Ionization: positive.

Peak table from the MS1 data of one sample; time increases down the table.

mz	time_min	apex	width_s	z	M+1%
270.596	13.76	7.1e0	4	-	-
140.998	13.77	3.6e1	9	-	-
457.238	13.77	9.6e0	4	-	-
751.520	13.77	8.1e0	4	-	-
377.332	13.77	6.1e0	4	-	-
746.560	13.78	1.3e1	7	-	-
141.986	13.78	4.0e1	4	-	-
165.991	13.78	1.8e1	7	-	-
112.517	13.79	2.7e1	3	-	-
505.263	13.79	2.4e1	4	-	-
435.246	13.79	1.3e1	9	-	-
113.015	13.80	2.8e1	14	-	-
115.970	13.80	2.3e1	5	-	-
468.394	13.80	1.4e1	6	-	-
702.556	13.80	1.1e1	3	-	-
685.125	13.80	7.1e0	4	-	-
429.324	13.82	1.5e1	3	-	-
438.372	13.82	1.4e1	4	-	-
113.970	13.83	1.8e1	5	-	-
243.885	13.83	3.5e1	5	-	-
154.970	13.83	1.8e1	10	-	-
286.904	13.85	1.3e1	3	-	-
271.105	13.85	1.0e1	3	-	-
350.327	13.85	8.1e0	4	-	-
707.488	13.86	7.1e0	4	-	-
113.019	13.88	3.1e1	6	-	-
110.019	13.88	3.0e1	20	-	-
417.239	13.88	3.0e1	5	-	-
145.959	13.88	2.8e1	12	-	-
115.967	13.89	2.4e1	3	-	-
256.920	13.89	1.2e1	7	-	-
746.552	13.89	1.1e1	3	-	-
163.991	13.89	1.0e1	4	-	-
491.169	13.89	9.1e0	4	-	-
186.983	13.89	3.2e1	5	-	-
113.965	13.89	1.7e1	8	-	-
280.264	13.89	1.6e1	4	-	-
614.485	13.89	9.1e0	3	-	-
101.510	13.90	1.2e1	6	-	-
114.018	13.90	1.0e1	9	-	-
702.533	13.90	9.1e0	6	-	-
242.881	13.90	5.1e0	4	-	-
101.507	13.91	1.2e1	5	-	-
186.978	13.92	3.6e1	6	-	-
145.956	13.92	2.1e1	4	-	-
137.968	13.92	1.2e1	5	-	-
429.318	13.92	1.2e1	3	-	-
101.010	13.92	1.1e1	18	-	-
658.485	13.92	1.0e1	5	-	-
540.446	13.92	8.1e0	3	-	-
243.890	13.93	4.2e1	6	-	-
245.883	13.93	2.0e1	10	-	-
165.992	13.93	1.9e1	4	-	-
142.987	13.93	1.4e1	3	-	-
100.957	13.93	1.1e1	2	-	-
274.891	13.93	8.1e0	4	-	-
149.037	13.94	5.1e0	4	-	-
284.914	13.94	2.2e1	16	-	-
100.014	13.96	1.9e1	13	-	-
452.406	13.96	8.9e0	4	-	-
182.967	13.97	3.2e1	5	-	-
185.987	13.97	1.0e1	6	-	-
117.962	13.97	9.2e0	3	-	-
491.170	13.97	7.1e0	4	-	-
101.510	14.00	1.4e1	3	-	-
256.913	14.00	1.3e1	4	-	-
140.995	14.00	4.0e1	13	-	-
658.504	14.00	1.1e1	5	-	-
137.964	14.00	9.1e0	4	-	-
418.249	14.00	5.1e0	3	-	-
575.414	14.01	1.0e1	3	-	-
102.128	14.01	9.1e0	4	-	-
112.518	14.02	4.4e1	44	-	-
165.987	14.02	1.8e1	11	-	-
614.495	14.03	1.8e1	10	-	-
269.093	14.03	8.1e0	5	-	-
223.989	14.04	2.8e1	8	-	-
270.602	14.04	2.2e1	3	-	-
153.959	14.04	6.1e0	5	-	-
142.997	14.05	1.4e1	5	-	-
707.497	14.05	9.1e0	6	-	-
355.293	14.05	7.1e0	4	-	-
141.980	14.05	4.2e1	4	-	-
291.609	14.05	1.7e1	3	-	-
178.994	14.05	1.1e1	6	-	-
747.579	14.05	6.1e0	3	-	-
541.188	14.06	4.6e1	4	-	-
487.363	14.06	1.3e1	3	-	-
102.123	14.07	1.0e1	7	-	-
268.607	14.07	6.1e0	3	-	-
182.968	14.08	4.5e1	6	-	-
241.892	14.08	2.4e1	4	-	-
443.332	14.08	1.7e1	4	-	-
243.891	14.09	3.9e1	8	-	-
332.143	14.09	1.7e1	3	-	-
575.425	14.09	9.1e0	4	-	-
663.459	14.09	8.1e0	5	-	-
144.987	14.10	1.7e1	4	-	-
101.508	14.10	1.2e1	6	-	-
1021.488	14.10	1.0e1	4	-	-
